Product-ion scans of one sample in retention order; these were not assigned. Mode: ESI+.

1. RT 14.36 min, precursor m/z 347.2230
[139.0518]=3, [145.0178]=9, [161.0653]=10, [163.0266]=4,
[183.0779]=5, [189.0430]=13, [205.0917]=9, [207.0543]=7,
[227.1043]=15, [233.0697]=21, [249.1158]=10, [251.0789]=9,
[277.0966]=14, [347.2265]=100

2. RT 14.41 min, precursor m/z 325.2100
[145.0171]=13, [161.0641]=16, [163.0277]=5, [183.0774]=16,
[189.0432]=16, [205.0898]=13, [207.0535]=8, [227.1042]=17,
[233.0683]=20, [251.0796]=11, [277.0973]=8, [321.1217]=6,
[325.2124]=100

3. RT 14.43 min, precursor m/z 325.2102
[139.0509]=6, [145.0168]=11, [161.0644]=11, [163.0270]=4,
[183.0776]=12, [189.0421]=14, [205.0903]=14, [207.0523]=8,
[227.1031]=13, [233.0685]=22, [251.0815]=6, [277.0957]=11,
[321.1210]=4, [325.2126]=100

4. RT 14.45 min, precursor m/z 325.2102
[145.0177]=7, [161.0649]=12, [163.0270]=6, [183.0769]=12,
[189.0426]=9, [205.0909]=11, [207.0539]=6, [227.1040]=14,
[233.0694]=16, [251.0794]=5, [277.0949]=9, [325.2130]=100

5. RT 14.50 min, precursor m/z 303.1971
[139.0517]=8, [145.0168]=12, [161.0650]=27, [163.0276]=7,
[183.0778]=17, [189.0427]=17, [205.0902]=21, [207.0536]=12,
[233.0679]=19, [251.0791]=8, [277.0930]=5, [301.1406]=7,
[303.1992]=100

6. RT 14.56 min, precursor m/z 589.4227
[81.0700]=5, [95.0854]=1, [107.0491]=2, [107.0858]=1,
[109.1017]=1, [123.1170]=1, [135.1172]=1, [157.1014]=2,
[177.1635]=1, [393.3510]=1, [411.3615]=90, [412.3651]=10,
[429.3734]=6, [589.4277]=100

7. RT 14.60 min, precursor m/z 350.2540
[95.0849]=5, [112.0280]=14, [112.9906]=6, [131.0014]=37,
[149.0116]=15, [223.0472]=8, [231.1429]=14, [295.1941]=21,
[296.1973]=5, [313.2062]=14, [313.2721]=6, [331.2150]=18,
[350.2574]=100

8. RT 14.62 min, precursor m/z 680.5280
[115.0861]=3, [231.1423]=13, [350.2579]=70, [350.7593]=29,
[351.2603]=8, [351.7614]=2, [353.2661]=100, [354.2695]=18,
[359.2636]=2, [387.2416]=3, [515.3958]=33, [515.8979]=21,
[516.3992]=7, [516.8997]=2

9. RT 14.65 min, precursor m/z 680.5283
[115.0864]=3, [231.1424]=14, [350.2577]=75, [350.7595]=32,
[351.2607]=9, [351.7613]=2, [353.2661]=100, [354.2696]=17,
[359.2626]=2, [387.2417]=3, [515.3962]=34, [515.8980]=20,
[516.3995]=7, [516.9014]=2

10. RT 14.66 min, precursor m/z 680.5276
[115.0864]=3, [231.1424]=12, [240.1477]=2, [350.2576]=72,
[350.7592]=29, [351.2599]=8, [353.2658]=100, [354.2693]=17,
[359.2630]=2, [387.2421]=3, [515.3956]=34, [515.8974]=21,
[516.3984]=7, [516.9010]=2

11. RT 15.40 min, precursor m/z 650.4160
[89.0599]=5, [647.9427]=6, [650.4207]=100

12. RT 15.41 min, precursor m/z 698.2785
[159.1170]=100, [160.1197]=13, [174.1400]=21, [433.1186]=16,
[551.1974]=9, [607.2559]=10, [608.2633]=5, [622.2817]=40,
[623.2855]=14, [635.2886]=11, [698.2834]=23

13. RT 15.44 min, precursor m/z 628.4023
[89.0603]=4, [123.1165]=4, [628.4079]=100

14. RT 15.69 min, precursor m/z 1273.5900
[581.2436]=15, [582.2481]=4, [637.3065]=100, [638.3096]=34,
[639.3135]=6, [1273.6021]=40

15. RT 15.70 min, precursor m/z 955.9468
[393.0858]=1, [525.1813]=3, [581.2433]=29, [582.2468]=9,
[583.2506]=2, [637.3057]=100, [638.3090]=36, [639.3133]=8,
[640.3161]=1

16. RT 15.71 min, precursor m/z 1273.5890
[581.2432]=14, [582.2464]=4, [637.3058]=100, [638.3092]=34,
[639.3120]=7, [1273.6018]=31

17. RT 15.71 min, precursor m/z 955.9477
[393.0874]=1, [525.1812]=3, [581.2433]=32, [582.2469]=10,
[583.2494]=2, [637.3057]=100, [638.3093]=36, [639.3119]=8,
[640.3165]=1

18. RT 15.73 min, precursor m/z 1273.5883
[581.2435]=19, [582.2470]=5, [637.3057]=100, [637.6415]=1,
[638.3096]=40, [639.3124]=8, [1273.6016]=28

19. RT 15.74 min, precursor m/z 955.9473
[393.0869]=1, [525.1796]=3, [581.2429]=32, [582.2457]=10,
[583.2491]=2, [637.3047]=100, [638.3080]=36, [639.3116]=8,
[640.3152]=1

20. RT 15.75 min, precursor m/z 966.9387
[581.2421]=30, [582.2454]=11, [637.3054]=100, [638.3091]=36,
[639.3112]=9, [659.2869]=78, [660.2905]=30, [661.2911]=5,
[966.9448]=79

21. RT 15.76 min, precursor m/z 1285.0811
[581.2439]=12, [637.3052]=100, [638.3091]=33, [639.3114]=7,
[659.2871]=73, [660.2910]=24, [661.2919]=7, [966.4449]=11,
[966.9446]=14, [967.4454]=8, [1273.6003]=36, [1274.6055]=30,
[1275.6057]=12, [1285.0916]=21

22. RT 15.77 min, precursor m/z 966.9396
[300.2764]=5, [525.1801]=4, [581.2426]=33, [582.2457]=11,
[637.3047]=100, [638.3087]=39, [639.3118]=7, [659.2870]=85,
[660.2910]=25, [661.2935]=6, [966.9446]=71

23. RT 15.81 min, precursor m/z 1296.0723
[637.3048]=4, [659.2869]=100, [659.7891]=3, [660.2906]=37,
[661.2926]=7, [977.4349]=20, [977.9365]=21, [978.4379]=13,
[978.9398]=5, [1292.5725]=3, [1293.0782]=6, [1293.5800]=7,
[1294.0896]=5, [1296.0840]=43

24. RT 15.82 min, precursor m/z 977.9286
[637.3040]=6, [638.3061]=4, [659.2872]=100, [659.7888]=2,
[660.2907]=35, [661.2951]=9, [974.4273]=5, [974.9319]=9,
[975.4377]=6, [975.9332]=5, [977.9362]=91

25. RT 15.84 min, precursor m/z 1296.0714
[637.3036]=3, [659.2867]=100, [659.7896]=3, [660.2904]=36,
[661.2925]=8, [977.4357]=20, [977.9382]=23, [978.4384]=12,
[978.9379]=4, [1292.5803]=3, [1293.0831]=4, [1293.5814]=5,
[1294.0869]=3, [1296.0852]=38

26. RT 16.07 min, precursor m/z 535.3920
[95.0861]=2, [123.1168]=2, [125.0570]=3, [137.0579]=3,
[149.0568]=5, [207.1352]=32, [208.1378]=3, [223.1312]=14,
[251.1252]=100, [252.1288]=13, [535.3973]=26

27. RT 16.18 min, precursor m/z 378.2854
[95.0856]=6, [112.0286]=13, [131.0014]=23, [223.0494]=9,
[323.2248]=19, [341.2346]=19, [359.2470]=13, [378.2887]=100

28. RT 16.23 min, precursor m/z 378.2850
[85.1008]=7, [95.0852]=9, [112.0275]=19, [131.0010]=36,
[149.0121]=10, [223.0482]=16, [245.1578]=6, [267.2680]=6,
[323.2246]=24, [341.2355]=17, [341.3029]=7, [342.2367]=6,
[359.2475]=12, [378.2877]=100

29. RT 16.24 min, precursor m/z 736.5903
[245.1581]=4, [378.2885]=31, [378.7903]=14, [379.2917]=4,
[381.2967]=100, [382.2999]=19, [383.3043]=2, [557.4412]=15,
[557.9427]=11, [558.4433]=4, [558.9456]=1, [563.5022]=12,
[564.5057]=5, [565.5098]=1

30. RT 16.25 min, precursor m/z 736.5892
[239.2355]=1, [245.1591]=4, [325.2733]=1, [378.2885]=28,
[378.7903]=13, [379.2917]=3, [381.2969]=100, [382.3006]=19,
[383.3031]=2, [557.4417]=15, [557.9436]=10, [558.4459]=4,
[563.5029]=13, [564.5057]=5

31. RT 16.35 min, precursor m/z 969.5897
[496.2942]=100, [497.2979]=29, [498.3000]=4, [969.5988]=28

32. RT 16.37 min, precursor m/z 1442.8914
[496.2946]=100, [497.2987]=29, [498.3004]=4, [563.5024]=3,
[564.5051]=2, [969.5983]=45, [970.5997]=29, [971.6037]=9

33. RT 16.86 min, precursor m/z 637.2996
[83.0489]=4, [147.1167]=25, [260.9916]=9, [307.1082]=4,
[337.0238]=35, [338.0280]=4, [393.0869]=39, [394.0897]=5,
[637.3048]=100

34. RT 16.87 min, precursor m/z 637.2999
[83.0494]=3, [147.1169]=26, [161.1316]=3, [163.0152]=3,
[189.1631]=4, [260.9925]=10, [307.1086]=3, [337.0235]=34,
[338.0249]=4, [393.0860]=43, [394.0880]=7, [449.1499]=4,
[637.3041]=100

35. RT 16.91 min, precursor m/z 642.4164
[639.9436]=4, [640.4482]=6, [642.4235]=100

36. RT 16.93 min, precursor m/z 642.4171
[639.9451]=5, [640.4424]=6, [642.4229]=100

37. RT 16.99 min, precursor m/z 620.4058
[617.9279]=6, [618.4349]=4, [620.4095]=100

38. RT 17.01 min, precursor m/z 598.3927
[598.3956]=100

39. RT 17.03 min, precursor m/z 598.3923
[596.4183]=5, [598.3973]=100

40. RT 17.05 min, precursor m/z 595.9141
[89.0605]=25, [396.3843]=47, [595.9163]=100

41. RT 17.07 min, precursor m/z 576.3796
[89.0596]=5, [133.0858]=5, [576.3834]=100

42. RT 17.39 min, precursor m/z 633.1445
[633.1493]=100

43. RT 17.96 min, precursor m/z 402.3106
[82.0651]=4, [118.0419]=100, [119.0457]=4, [120.0394]=18,
[402.3130]=18

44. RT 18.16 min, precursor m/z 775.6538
[388.3337]=100, [389.3366]=20, [390.3311]=22, [391.3348]=2

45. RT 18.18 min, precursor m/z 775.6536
[388.3337]=100, [389.3371]=21, [390.3314]=23, [391.3326]=2

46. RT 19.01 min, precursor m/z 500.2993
[91.0543]=4, [147.1169]=12, [172.0157]=3, [200.0210]=9,
[248.0485]=12, [276.0533]=100, [277.0561]=13, [332.1156]=39,
[333.1188]=6, [388.1780]=59, [389.1813]=11, [444.2408]=69,
[445.2419]=16, [500.3030]=28

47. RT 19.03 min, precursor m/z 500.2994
[91.0537]=5, [147.1171]=12, [172.0156]=4, [200.0221]=7,
[248.0463]=10, [276.0530]=100, [277.0554]=11, [332.1152]=36,
[333.1181]=8, [388.1784]=42, [389.1811]=9, [444.2406]=45,
[445.2442]=12, [500.3044]=16

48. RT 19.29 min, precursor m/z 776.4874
[91.0545]=2, [95.0499]=3, [111.0440]=8, [119.0855]=100,
[120.0894]=7, [129.0549]=4, [133.0650]=6, [135.0805]=4,
[263.1274]=3, [463.2926]=3, [731.4368]=13, [732.4390]=5,
[776.4944]=31

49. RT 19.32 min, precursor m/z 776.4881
[111.0439]=6, [119.0854]=100, [120.0888]=11, [124.0867]=11,
[129.0533]=5, [133.0649]=9, [135.0817]=6, [776.4941]=27

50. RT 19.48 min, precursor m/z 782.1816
[73.0477]=6, [283.0480]=4, [357.0675]=7, [358.0680]=4,
[372.1017]=6, [373.0981]=7, [374.1017]=5, [782.1873]=100

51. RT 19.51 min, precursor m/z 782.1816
[73.0479]=6, [223.0627]=4, [301.0582]=5, [357.0662]=7,
[358.0683]=6, [373.0982]=10, [782.1857]=100

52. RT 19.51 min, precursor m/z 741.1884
[73.0467]=52, [147.0655]=47, [149.0446]=48, [221.0835]=37,
[239.0942]=22, [281.0505]=100, [282.0513]=22, [299.0616]=95,
[300.0620]=22, [341.0172]=24, [359.0269]=28, [429.0889]=35,
[503.1064]=49, [504.1066]=24

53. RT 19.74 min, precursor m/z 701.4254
[95.0849]=5, [563.5004]=10, [701.4288]=100

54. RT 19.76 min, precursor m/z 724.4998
[439.2035]=8, [493.2503]=34, [495.2636]=13, [511.2610]=15,
[549.3125]=57, [550.3145]=21, [551.3256]=11, [567.3222]=8,
[605.3741]=37, [606.3788]=17, [661.4354]=15, [679.4474]=100,
[680.4499]=40, [724.5050]=55

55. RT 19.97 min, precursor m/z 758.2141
[73.0470]=57, [147.0653]=72, [149.0447]=58, [195.0023]=27,
[207.0323]=28, [221.0840]=60, [225.0427]=31, [239.0945]=26,
[281.0509]=100, [299.0619]=70, [341.0181]=45, [355.0699]=28,
[359.0288]=39, [758.2216]=77

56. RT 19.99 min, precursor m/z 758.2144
[73.0471]=65, [147.0655]=89, [149.0447]=68, [195.0028]=37,
[207.0322]=33, [221.0842]=67, [225.0429]=34, [239.0951]=32,
[281.0511]=100, [299.0620]=83, [341.0181]=51, [355.0703]=33,
[359.0286]=44, [758.2211]=96

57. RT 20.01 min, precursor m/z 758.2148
[73.0471]=61, [147.0654]=73, [149.0447]=55, [195.0030]=25,
[207.0321]=26, [221.0841]=54, [225.0427]=29, [239.0950]=26,
[281.0508]=100, [299.0615]=73, [341.0177]=46, [355.0699]=31,
[359.0285]=40, [758.2198]=75

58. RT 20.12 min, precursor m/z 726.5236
[83.0495]=1, [91.0543]=3, [95.0862]=1, [107.0858]=2,
[111.0439]=5, [119.0854]=100, [120.0889]=10, [129.0547]=7,
[133.0651]=2, [135.0805]=5, [267.2683]=1, [681.4739]=6,
[682.4777]=3, [726.5305]=17

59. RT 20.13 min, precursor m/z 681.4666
[91.0547]=3, [115.0864]=4, [119.0856]=100, [120.0889]=11,
[133.0650]=4, [681.4735]=14

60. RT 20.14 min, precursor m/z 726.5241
[69.0333]=1, [83.0491]=1, [91.0542]=4, [95.0854]=1,
[107.0857]=2, [111.0440]=4, [119.0856]=100, [120.0888]=10,
[129.0548]=5, [133.0648]=2, [135.0800]=4, [681.4712]=6,
[682.4785]=3, [726.5293]=21

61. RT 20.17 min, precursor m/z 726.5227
[91.0541]=3, [111.0439]=4, [119.0853]=100, [120.0892]=10,
[129.0541]=6, [135.0795]=6, [591.3586]=4, [647.4210]=8,
[681.4727]=11, [726.5279]=33

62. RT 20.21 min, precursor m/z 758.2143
[73.0473]=74, [147.0656]=77, [149.0447]=67, [195.0027]=37,
[207.0326]=32, [221.0844]=62, [225.0430]=32, [239.0947]=38,
[281.0513]=100, [299.0617]=79, [341.0183]=46, [355.0701]=29,
[359.0290]=45, [758.2221]=90

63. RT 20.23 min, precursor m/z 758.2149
[73.0470]=67, [147.0654]=80, [149.0444]=64, [195.0030]=36,
[207.0325]=32, [221.0841]=60, [225.0437]=30, [239.0948]=32,
[281.0513]=100, [299.0625]=89, [341.0182]=53, [355.0705]=32,
[359.0292]=43, [758.2217]=79

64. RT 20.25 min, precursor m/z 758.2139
[73.0474]=64, [147.0656]=72, [149.0448]=69, [195.0033]=39,
[207.0323]=26, [221.0841]=65, [225.0428]=31, [239.0950]=30,
[281.0512]=100, [299.0620]=68, [341.0177]=46, [355.0704]=28,
[359.0284]=45, [758.2217]=87

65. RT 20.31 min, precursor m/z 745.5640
[151.0839]=19, [152.0674]=4, [195.0030]=11, [197.0887]=10,
[433.3044]=57, [434.3059]=16, [603.5333]=8, [745.5679]=100

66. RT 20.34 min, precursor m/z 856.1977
[73.0475]=8, [223.0632]=6, [355.0706]=6, [356.0710]=10,
[357.0714]=14, [358.0695]=8, [372.1031]=7, [373.0983]=7,
[856.2065]=100

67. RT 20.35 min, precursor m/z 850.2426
[73.0472]=21, [223.0635]=39, [266.9992]=19, [281.0511]=36,
[285.0095]=25, [299.0622]=28, [341.0176]=28, [355.0701]=100,
[356.0712]=32, [359.0284]=26, [371.1019]=63, [372.1009]=16,
[445.1199]=32, [850.2484]=17

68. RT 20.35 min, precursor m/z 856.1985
[73.0477]=5, [355.0716]=8, [356.0727]=11, [357.0693]=14,
[358.0702]=8, [373.1000]=12, [856.2062]=100

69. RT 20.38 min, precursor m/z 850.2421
[73.0468]=22, [223.0635]=30, [267.0003]=17, [281.0514]=36,
[285.0094]=21, [299.0617]=29, [341.0182]=21, [355.0708]=100,
[356.0715]=24, [359.0290]=26, [371.1018]=50, [372.1030]=18,
[445.1214]=29, [850.2539]=14

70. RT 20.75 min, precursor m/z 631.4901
[282.1606]=3, [324.2081]=3, [362.1886]=7, [418.2503]=38,
[419.2544]=9, [474.3131]=100, [475.3173]=29, [476.3223]=4,
[530.3758]=23, [531.3797]=7, [586.4366]=79, [587.4394]=32,
[588.4449]=5, [631.4956]=4

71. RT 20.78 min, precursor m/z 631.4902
[324.2067]=2, [342.2188]=2, [362.1878]=8, [418.2498]=37,
[419.2541]=9, [474.3128]=100, [475.3164]=30, [476.3206]=4,
[530.3760]=22, [531.3784]=7, [586.4370]=87, [587.4396]=35,
[588.4436]=6, [631.4943]=4

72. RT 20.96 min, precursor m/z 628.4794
[115.0865]=8, [116.0700]=3, [321.1973]=4, [401.2230]=3,
[415.2387]=25, [416.2440]=7, [471.3026]=100, [472.3050]=29,
[473.3081]=3, [474.3127]=6, [527.3662]=17, [528.3690]=5,
[583.4261]=9, [584.4329]=3

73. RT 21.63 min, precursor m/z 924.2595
[73.0471]=22, [223.0623]=31, [281.0507]=23, [285.0087]=22,
[299.0613]=27, [341.0172]=26, [355.0693]=100, [356.0708]=30,
[359.0282]=29, [371.1002]=47, [372.1031]=14, [429.0889]=20,
[445.1189]=23, [924.2673]=20

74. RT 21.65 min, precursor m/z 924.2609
[73.0471]=28, [223.0634]=33, [266.9982]=17, [281.0507]=30,
[285.0095]=21, [299.0607]=26, [341.0182]=28, [355.0696]=100,
[356.0708]=30, [359.0278]=29, [371.1008]=56, [429.0874]=19,
[445.1206]=24, [924.2702]=22

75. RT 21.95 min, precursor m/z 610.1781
[73.0470]=87, [147.0656]=36, [149.0445]=38, [221.0840]=56,
[239.0945]=29, [266.9984]=49, [281.0503]=38, [285.0096]=46,
[299.0611]=32, [355.0693]=100, [356.0699]=31, [357.0668]=16,
[400.9833]=15, [610.1838]=67

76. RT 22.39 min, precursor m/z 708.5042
[439.2019]=28, [440.2046]=7, [495.2652]=100, [496.2692]=28,
[497.2721]=5, [551.3280]=49, [552.3330]=15, [607.3879]=11,
[608.3911]=5, [663.4526]=67, [664.4571]=29, [665.4576]=7,
[706.8145]=5, [708.5098]=100

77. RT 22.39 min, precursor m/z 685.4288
[115.0856]=4, [685.4348]=100

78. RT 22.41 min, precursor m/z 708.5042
[383.1382]=5, [439.2017]=27, [440.2056]=7, [495.2648]=100,
[496.2681]=32, [497.2698]=4, [551.3273]=40, [552.3313]=18,
[607.3885]=11, [608.3958]=4, [663.4519]=48, [664.4548]=21,
[665.4601]=4, [708.5087]=58

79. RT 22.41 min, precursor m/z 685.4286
[115.0862]=2, [685.4337]=100

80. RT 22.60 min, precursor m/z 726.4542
[496.2680]=3, [685.4338]=100, [686.4376]=51, [687.4405]=11

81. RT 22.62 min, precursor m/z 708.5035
[383.1402]=4, [439.2025]=27, [440.2055]=7, [495.2650]=100,
[496.2681]=30, [497.2719]=4, [551.3280]=46, [552.3317]=17,
[607.3908]=12, [608.3926]=4, [663.4518]=40, [664.4551]=18,
[665.4585]=4, [708.5092]=54

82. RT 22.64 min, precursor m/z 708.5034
[383.1393]=4, [439.2024]=28, [440.2058]=6, [495.2653]=100,
[496.2687]=31, [497.2707]=5, [551.3273]=45, [552.3313]=17,
[607.3909]=12, [608.3940]=4, [663.4518]=38, [664.4550]=16,
[665.4605]=3, [708.5092]=48

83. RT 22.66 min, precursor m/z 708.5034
[383.1392]=4, [439.2023]=25, [440.2059]=6, [495.2646]=100,
[496.2682]=29, [497.2723]=4, [551.3274]=44, [552.3313]=16,
[607.3898]=11, [608.3938]=5, [663.4518]=40, [664.4551]=17,
[665.4581]=4, [708.5093]=52

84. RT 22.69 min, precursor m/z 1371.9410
[607.3923]=10, [608.3960]=4, [663.4523]=57, [664.4565]=26,
[665.4567]=6, [708.5094]=100, [709.5132]=45, [710.5151]=12,
[1371.9580]=5

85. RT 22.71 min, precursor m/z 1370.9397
[607.3890]=9, [608.3929]=4, [663.4524]=52, [664.4567]=21,
[665.4587]=5, [708.5101]=100, [709.5142]=47, [710.5175]=10,
[1370.9510]=4

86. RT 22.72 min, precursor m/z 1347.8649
[664.4552]=5, [685.4348]=100, [686.4380]=36, [687.4404]=9,
[1347.8782]=47

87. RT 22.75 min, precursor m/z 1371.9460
[607.3924]=11, [608.3961]=4, [663.4540]=59, [664.4571]=24,
[665.4619]=5, [708.5112]=100, [709.5148]=48, [710.5182]=12,
[711.5212]=2, [1371.9615]=4

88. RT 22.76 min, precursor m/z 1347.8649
[663.4554]=5, [664.4581]=7, [681.5776]=6, [682.5796]=6,
[685.4358]=100, [686.4385]=41, [687.4448]=9, [1347.8799]=56

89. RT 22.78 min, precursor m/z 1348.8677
[682.5818]=3, [685.4361]=100, [686.4384]=44, [687.4449]=10,
[1348.8839]=58

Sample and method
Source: Burkholderia
Mass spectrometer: impact
Medium: LB
Extract: ethyl acetate
Time: 48 h
Project: Burkholderia trimethoprim LB
Keywords: Burkholderia, Trimethoprim
